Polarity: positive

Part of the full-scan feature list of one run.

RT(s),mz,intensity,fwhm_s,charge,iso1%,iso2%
558,113.019,1.4e1,11,-,-,-
559,115.968,2.3e1,30,-,-,-
559,156.973,1.6e1,6,-,-,-
559,141.963,4.4e1,4,-,-,-
559,102.019,1.5e1,2,-,-,-
560,154.995,2.0e1,6,-,-,-
560,141.002,1.3e1,4,-,-,-
560,114.972,1.3e1,7,-,-,-
561,303.905,9.5e0,5,-,-,-
562,141.966,4.7e1,4,-,-,-
562,112.964,1.8e1,3,-,-,-
562,142.998,1.0e1,7,-,-,-
562,128.957,4.9e1,4,-,-,-
562,156.980,1.5e1,6,-,-,-
562,313.907,1.0e1,6,-,-,-
564,171.993,1.4e1,3,-,-,-
565,169.981,1.8e1,5,-,-,-
567,258.893,1.2e1,5,-,-,-
567,143.966,1.6e1,10,-,-,-
567,154.998,1.6e1,6,-,-,-
567,171.998,1.3e1,7,-,-,-
568,112.520,1.1e1,8,-,-,-
568,186.959,4.8e1,4,-,-,-
568,184.988,2.0e1,11,-,-,-
568,112.960,1.5e1,3,-,-,-
569,158.007,2.6e1,4,-,-,-
570,199.997,1.0e1,6,-,-,-
570,139.027,9.1e0,4,-,-,-
572,113.018,1.1e1,14,-,-,-
572,241.889,2.0e1,3,-,-,-
574,112.959,1.2e1,10,-,-,-
575,111.985,2.5e1,9,-,-,-
575,117.959,1.4e1,2,-,-,-
576,172.001,1.1e1,7,-,-,-
578,114.973,1.1e1,12,-,-,-
578,112.523,1.1e1,8,-,-,-
579,141.000,9.5e0,6,-,-,-
579,153.990,9.1e0,4,-,-,-
579,111.985,1.9e1,3,-,-,-
580,115.971,1.8e1,13,-,-,-
580,154.994,1.8e1,7,-,-,-
580,117.965,1.0e1,3,-,-,-
581,139.995,2.4e1,5,-,-,-
581,158.008,2.0e1,5,-,-,-
581,159.969,2.0e1,5,-,-,-
581,169.983,2.0e1,3,-,-,-
582,171.996,1.6e1,4,-,-,-
583,184.991,2.0e1,4,-,-,-
584,241.893,1.9e1,6,-,-,-
585,139.993,2.7e1,4,-,-,-
585,111.985,2.1e1,5,-,-,-
588,111.522,2.5e1,10,-,-,-
588,111.988,1.6e1,9,-,-,-
588,113.015,1.2e1,5,-,-,-
588,1179.149,1.2e1,6,-,-,-
588,943.902,1.2e1,8,-,-,-
588,112.518,9.1e0,4,-,-,-
589,165.990,1.0e1,5,-,-,-
589,169.978,1.2e1,7,-,-,-
590,130.008,1.1e1,4,-,-,-
590,944.503,9.1e0,7,-,-,-
591,1179.639,1.0e1,7,-,-,-
591,141.000,1.4e1,11,-,-,-
592,182.987,1.6e1,5,-,-,-
592,130.012,1.4e1,6,-,-,-
593,102.016,1.0e1,5,-,-,-
593,183.085,3.3e1,6,-,-,-
594,111.523,2.2e1,9,-,-,-
594,100.014,1.0e1,4,-,-,-
594,112.523,9.1e0,3,-,-,-
595,139.992,2.3e1,8,-,-,-
595,158.008,2.3e1,12,-,-,-
596,115.970,1.9e1,8,-,-,-
597,112.961,1.9e1,4,-,-,-
597,241.893,1.7e1,5,-,-,-
597,169.983,1.4e1,8,-,-,-
597,143.964,2.0e1,29,-,-,-
598,171.995,1.1e1,6,-,-,-
598,130.016,1.0e1,3,-,-,-
599,303.888,9.1e0,3,-,-,-
599,112.519,1.4e1,7,-,-,-
600,130.970,4.1e1,12,-,-,-
600,115.967,2.3e1,6,-,-,-
600,241.890,1.9e1,7,-,-,-
601,101.073,9.7e0,3,-,-,-
602,141.964,4.4e1,22,-,-,-
602,184.986,2.2e1,5,-,-,-
602,159.972,1.2e1,4,-,-,-
602,115.970,2.6e1,13,-,-,-
602,143.962,1.4e1,3,-,-,-
603,416.224,1.4e1,6,-,-,-
604,446.258,2.7e1,5,-,-,-
604,318.302,1.2e1,4,-,-,-
605,460.277,3.4e1,6,-,-,-
605,140.997,1.7e1,3,-,-,-
605,111.985,1.7e1,4,-,-,-
605,159.973,1.8e1,15,-,-,-
605,447.267,1.0e1,4,-,-,-
606,182.978,1.8e1,5,-,-,-
606,303.885,1.0e1,10,-,-,-
607,112.961,1.1e1,6,-,-,-
607,182.984,2.4e1,5,-,-,-
607,169.983,1.5e1,10,-,-,-
608,139.991,3.0e1,12,-,-,-
609,141.969,4.8e1,8,-,-,-
609,112.518,1.2e1,12,-,-,-
609,144.987,9.1e0,5,-,-,-
609,346.308,2.5e1,3,-,-,-
609,111.986,2.0e1,14,-,-,-
610,258.890,1.0e1,7,-,-,-
611,337.234,1.9e1,4,-,-,-
611,130.013,1.6e1,18,-,-,-
611,117.966,1.1e1,9,-,-,-
612,347.298,9.1e0,4,-,-,-
612,360.317,1.9e1,10,-,-,-
613,128.956,4.4e1,42,-,-,-
613,115.966,1.7e1,10,-,-,-
613,113.018,1.3e1,14,-,-,-
614,171.995,1.3e1,10,-,-,-
614,156.966,1.2e1,3,-,-,-
614,112.958,9.8e0,7,-,-,-
615,141.001,1.4e1,5,-,-,-
615,186.965,4.2e1,8,-,-,-
616,158.004,2.0e1,13,-,-,-
617,695.426,1.8e1,4,-,-,-
618,660.387,1.3e1,6,-,-,-
618,701.351,1.2e1,4,-,-,-
619,135.121,1.0e1,9,-,-,-
619,497.321,3.6e1,8,-,-,-
619,112.519,1.3e1,8,-,-,-
620,130.971,4.3e1,18,-,-,-
620,367.155,2.9e1,9,-,-,-
620,241.891,2.1e1,15,-,-,-
620,731.295,2.0e1,6,-,-,-
620,700.371,1.5e1,2,-,-,-
620,182.976,1.5e1,3,-,-,-
621,659.366,3.3e1,6,-,-,-
622,184.989,2.3e1,5,-,-,-
622,154.994,1.8e1,4,-,-,-
622,261.227,1.6e1,4,-,-,-
622,368.150,1.2e1,4,-,-,-
622,159.967,1.2e1,6,-,-,-
622,165.994,1.1e1,5,-,-,-
622,677.387,1.0e1,5,-,-,-
622,143.963,1.9e1,6,-,-,-
623,660.373,1.1e1,3,-,-,-
623,115.969,2.3e1,8,-,-,-
625,158.008,2.7e1,4,-,-,-
625,477.287,1.4e1,4,-,-,-
625,100.013,9.1e0,14,-,-,-
625,141.961,2.8e1,5,-,-,-
625,111.983,2.3e1,6,-,-,-
627,476.281,4.9e1,4,-,-,-
628,184.989,2.4e1,4,-,-,-
628,112.967,1.6e1,3,-,-,-
628,140.997,1.3e1,10,-,-,-
628,477.294,1.0e1,5,-,-,-
628,171.997,1.2e1,5,-,-,-
628,412.203,9.1e0,6,-,-,-
629,476.277,4.9e1,3,-,-,-
629,111.987,1.6e1,4,-,-,-
630,128.952,4.2e1,4,-,-,-
630,158.004,1.9e1,4,-,-,-
630,181.123,1.2e1,6,-,-,-
630,143.963,2.0e1,13,-,-,-
631,130.969,4.1e1,6,-,-,-
632,117.964,1.1e1,6,-,-,-
632,112.519,1.3e1,8,-,-,-
633,515.332,3.1e1,3,-,-,-
633,113.016,1.8e1,12,-,-,-
633,568.251,9.1e0,6,-,-,-
634,130.971,3.8e1,14,-,-,-
634,732.292,2.7e1,4,-,-,-
634,368.651,1.2e1,5,-,-,-
634,182.998,9.1e0,4,-,-,-
634,158.009,2.3e1,10,-,-,-
634,111.988,2.3e1,5,-,-,-
634,355.282,1.7e1,4,-,-,-
634,269.178,1.4e1,2,-,-,-
635,704.330,2.7e1,7,-,-,-
635,366.151,2.5e1,3,2,44,-
635,159.972,1.3e1,7,-,-,-
635,568.233,1.1e1,5,-,-,-
636,186.964,4.4e1,13,-,-,-
636,336.264,1.4e1,3,-,-,-
636,358.167,1.4e1,5,-,-,-
636,101.072,1.3e1,8,-,-,-
636,595.293,1.2e1,6,-,-,-
636,705.838,2.6e1,7,2,104,-
637,733.305,2.2e1,5,-,-,-
637,704.838,1.9e1,5,-,-,-
637,368.145,4.1e1,7,-,-,-
637,497.315,4.1e1,7,-,-,-
637,677.367,2.0e1,4,-,-,-
637,678.387,1.3e1,3,-,-,-
637,117.964,1.1e1,7,-,-,-
638,705.337,3.6e1,7,-,-,-
638,696.417,2.6e1,2,-,-,-
638,286.120,1.6e1,4,-,-,-
638,365.647,1.2e1,6,-,-,-
638,779.322,1.0e1,5,-,-,-
639,101.075,1.0e1,3,-,-,-
640,154.995,1.7e1,7,-,-,-
641,140.963,9.1e0,6,-,-,-
641,165.992,1.3e1,15,-,-,-
642,112.964,1.4e1,4,-,-,-
642,140.968,1.1e1,4,-,-,-
642,115.968,2.5e1,19,-,-,-
643,141.964,4.4e1,14,-,-,-
643,182.978,2.4e1,6,-,-,-
644,172.000,1.2e1,3,-,-,-
644,102.014,1.1e1,4,-,-,-
644,492.279,4.6e1,6,-,-,-
644,184.989,2.2e1,4,-,-,-
644,143.963,1.9e1,9,-,-,-
645,452.249,2.3e1,5,-,-,-
645,286.624,1.3e1,6,-,-,-
645,287.626,1.0e1,6,-,-,-
645,114.971,9.1e0,3,-,-,-
647,171.996,1.1e1,3,-,-,-
647,100.014,9.1e0,6,-,-,-
648,159.967,1.2e1,6,-,-,-
649,130.969,3.2e1,6,-,-,-
650,520.269,5.0e1,5,-,-,-
650,141.965,4.8e1,6,-,-,-
650,110.020,3.7e1,62,-,-,-
650,184.992,2.2e1,5,-,-,-
650,140.998,1.5e1,5,-,-,-
650,157.001,1.1e1,6,-,-,-
651,113.017,1.6e1,8,-,-,-
652,186.966,4.5e1,10,-,-,-
652,130.010,1.2e1,7,-,-,-
653,117.965,1.3e1,10,-,-,-
654,139.991,4.1e1,47,-,-,-
654,130.972,3.4e1,12,-,-,-
654,142.972,9.1e0,6,-,-,-
656,154.994,1.9e1,5,-,-,-
656,153.987,1.1e1,4,-,-,-
656,158.007,2.1e1,17,-,-,-
656,159.970,1.1e1,5,-,-,-
657,115.967,2.8e1,24,-,-,-
657,111.979,1.2e1,3,-,-,-
658,577.279,5.0e1,5,-,-,-
658,348.149,1.7e1,5,-,-,-
658,169.984,9.1e0,4,-,-,-
659,331.144,9.1e0,3,-,-,-
660,186.969,3.9e1,6,1,18,-
660,113.019,2.2e1,6,-,-,-
660,335.268,1.3e1,4,-,-,-
660,186.964,4.5e1,8,-,-,-
660,130.969,2.6e1,5,-,-,-
661,141.000,1.3e1,7,-,-,-
662,130.017,1.1e1,5,-,-,-
663,143.966,2.4e1,25,-,-,-
664,154.990,1.4e1,4,-,-,-
665,102.013,9.1e0,4,-,-,-
666,487.255,1.9e1,5,-,-,-
666,100.013,1.0e1,4,-,-,-
666,527.252,9.1e0,4,-,-,-
667,113.017,1.8e1,13,-,-,-
667,142.995,1.0e1,3,-,-,-
668,505.263,2.2e1,9,-,-,-
669,130.971,3.1e1,27,-,-,-
669,334.256,2.8e1,6,-,-,-
669,117.966,9.1e0,6,-,-,-
669,527.244,1.4e1,4,-,-,-
669,165.990,9.9e0,14,-,-,-
670,111.988,1.8e1,4,-,-,-
670,469.233,1.3e1,2,-,-,-
670,101.069,1.1e1,8,-,-,-
671,291.199,3.7e1,3,-,-,-
671,101.014,9.1e0,3,-,-,-
672,101.074,1.4e1,12,-,-,-
674,141.962,3.8e1,12,-,-,-
674,291.204,3.7e1,3,-,-,-
674,128.955,3.2e1,20,-,-,-
674,158.003,1.7e1,5,-,-,-
674,1352.748,1.6e1,3,-,-,-
675,1014.810,1.4e1,5,-,-,-
675,140.957,1.1e1,3,-,-,-
675,144.981,9.1e0,3,-,-,-
676,145.960,9.6e0,4,-,-,-
676,139.992,3.6e1,10,-,-,-
676,1015.060,1.4e1,5,-,-,-
676,1352.759,1.4e1,4,-,-,-
676,1358.098,1.2e1,6,-,-,-
676,1353.405,1.2e1,4,-,-,-
676,1014.540,9.1e0,3,-,-,-
677,633.216,1.8e1,4,-,-,-
677,596.309,1.2e1,3,-,-,-
677,1015.301,1.0e1,9,-,-,-
679,169.982,1.2e1,8,-,-,-
679,497.321,2.9e1,3,-,-,-
679,335.262,2.0e1,3,-,-,-
679,532.349,1.6e1,5,-,-,-
679,145.956,1.5e1,8,-,-,-
680,261.226,1.8e1,3,-,-,-
680,354.275,1.4e1,4,-,-,-
680,115.969,2.2e1,16,-,-,-
680,154.995,1.7e1,4,-,-,-
681,523.281,1.5e1,5,-,-,-
681,112.965,1.4e1,7,-,-,-
682,537.307,2.4e1,6,-,-,-
682,337.272,1.4e1,5,-,-,-
682,522.293,4.6e1,9,-,-,-
682,100.512,3.0e1,11,-,-,-
683,128.954,3.0e1,24,-,-,-
683,113.017,1.7e1,23,-,-,-
683,355.291,1.4e1,4,-,-,-
684,143.965,2.7e1,17,-,-,-
685,111.987,1.2e1,6,-,-,-
686,100.013,1.1e1,13,-,-,-
686,142.986,9.1e0,3,-,-,-
686,153.990,1.2e1,4,-,-,-
686,159.977,1.0e1,5,-,-,-
687,128.957,3.0e1,10,-,-,-
687,117.963,1.5e1,9,-,-,-
687,558.174,3.7e1,5,-,-,-
687,460.289,2.5e1,4,-,-,-
687,112.519,2.1e1,8,-,-,-
687,1009.523,1.5e1,5,-,-,-
687,1010.488,1.0e1,4,-,-,-
688,259.208,3.1e1,3,-,-,-
688,534.222,1.2e1,5,-,-,-
688,111.982,1.2e1,5,-,-,-
689,561.179,2.7e1,5,-,-,-
689,165.987,1.1e1,3,-,-,-
689,480.304,4.1e1,6,-,-,-
689,559.177,2.7e1,6,-,-,-
689,229.052,2.2e1,4,-,-,-
689,563.189,1.3e1,5,-,-,-
689,137.968,9.1e0,4,-,-,-
690,186.966,3.6e1,5,-,-,-
690,288.635,2.8e1,7,-,-,-
691,158.005,1.5e1,13,-,-,-
691,169.982,1.2e1,9,-,-,-
691,289.633,9.1e0,4,-,-,-
691,452.246,4.1e1,7,1,22,-
691,186.960,3.7e1,10,-,-,-
691,507.272,2.0e1,4,-,-,-
691,130.967,1.9e1,4,-,-,-
691,223.996,1.0e1,5,-,-,-
691,159.969,9.1e0,4,-,-,-
692,130.016,9.6e0,4,-,-,-
692,287.632,2.8e1,6,-,-,-
692,619.255,2.1e1,3,-,-,-
692,287.135,1.8e1,4,-,-,-
692,278.619,1.0e1,6,-,-,-
693,596.315,2.1e1,7,-,-,-
693,115.968,2.6e1,9,-,-,-
694,560.386,5.0e1,6,-,-,-
694,543.785,1.9e1,7,-,-,-
694,636.204,1.6e1,6,-,-,-
695,569.249,4.1e1,5,-,-,-
695,515.336,2.8e1,6,-,-,-
695,619.248,2.5e1,3,-,-,-
695,561.369,2.1e1,4,-,-,-
695,572.246,1.3e1,4,-,-,-
695,111.980,1.0e1,3,-,-,-
695,186.964,3.1e1,4,-,-,-
695,632.200,2.8e1,9,-,-,-
695,574.255,1.5e1,4,-,-,-
695,241.893,1.0e1,4,-,-,-
696,543.278,2.6e1,4,-,-,-
696,184.994,2.6e1,6,-,-,-
696,544.786,1.4e1,5,-,-,-
696,471.247,1.3e1,4,-,-,-
696,141.964,4.1e1,9,-,-,-
696,139.992,3.7e1,2,-,-,-
696,571.233,1.9e1,4,-,-,-
696,243.219,1.9e1,7,-,-,-
696,405.267,1.0e1,4,-,-,-
697,568.238,4.1e1,7,-,-,-
697,112.517,1.6e1,8,-,-,-
697,570.242,1.5e1,5,-,-,-
697,497.315,3.6e1,7,-,-,-
697,286.126,1.8e1,5,-,-,-
697,597.317,1.5e1,3,-,-,-
697,407.191,1.0e1,5,-,-,-
698,140.997,1.5e1,6,-,-,-
698,539.304,1.5e1,3,-,-,-
698,553.284,1.4e1,6,-,-,-
698,279.233,1.4e1,6,-,-,-
699,570.256,1.7e1,5,-,-,-
699,406.181,9.2e0,3,-,-,-
699,100.014,9.1e0,10,-,-,-
700,130.975,2.7e1,4,-,-,-
700,597.310,2.0e1,6,-,-,-
700,337.276,3.4e1,7,-,-,-
700,145.959,1.5e1,7,-,-,-
700,497.304,1.4e1,4,-,-,-
700,130.013,1.1e1,7,-,-,-
701,184.990,3.4e1,7,-,-,-
701,140.960,9.1e0,6,-,-,-
701,143.961,2.6e1,8,-,-,-
702,128.958,3.0e1,3,-,-,-
703,130.972,2.1e1,15,-,-,-
703,186.963,3.3e1,9,-,-,-
704,139.993,4.0e1,7,-,-,-
705,143.967,2.3e1,3,-,-,-
